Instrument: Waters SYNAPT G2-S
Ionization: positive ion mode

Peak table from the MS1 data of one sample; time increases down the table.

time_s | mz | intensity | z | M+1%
767 | 175.134 | 2.6e2 | - | -
767 | 819.613 | 1.7e2 | - | -
768 | 686.556 | 1.1e3 | 1 | 55
768 | 489.210 | 6.4e2 | - | -
768 | 776.623 | 5.7e2 | - | -
768 | 523.471 | 5.7e2 | - | -
768 | 556.443 | 5.2e2 | - | -
768 | 776.580 | 4.8e2 | 1 | 55
768 | 761.570 | 4.4e2 | - | -
768 | 442.303 | 3.3e2 | - | -
768 | 449.340 | 3.0e2 | - | -
768 | 551.344 | 2.9e2 | - | -
768 | 459.280 | 2.6e2 | - | -
768 | 649.414 | 2.1e2 | - | -
769 | 1014.769 | 5.2e2 | - | -
769 | 904.691 | 5.0e2 | - | -
769 | 684.577 | 4.5e2 | - | -
769 | 418.265 | 4.4e2 | - | -
769 | 506.188 | 3.8e2 | - | -
769 | 670.565 | 2.5e2 | - | -
770 | 909.796 | 1.0e3 | - | -
770 | 677.475 | 6.3e2 | - | -
770 | 747.562 | 5.3e2 | - | -
770 | 388.394 | 5.1e2 | - | -
770 | 776.530 | 4.8e2 | - | -
770 | 181.116 | 4.2e2 | - | -
770 | 999.767 | 4.1e2 | - | -
770 | 363.310 | 3.9e2 | - | -
770 | 684.205 | 3.5e2 | - | -
770 | 594.459 | 3.5e2 | - | -
770 | 722.554 | 3.3e2 | - | -
770 | 811.598 | 2.9e2 | - | -
770 | 628.502 | 2.8e2 | - | -
771 | 350.254 | 1.0e3 | - | -
771 | 677.508 | 5.8e2 | - | -
771 | 368.425 | 5.3e2 | - | -
771 | 658.516 | 4.8e2 | - | -
771 | 233.079 | 4.2e2 | - | -
771 | 820.625 | 4.0e2 | - | -
771 | 914.677 | 3.6e2 | - | -
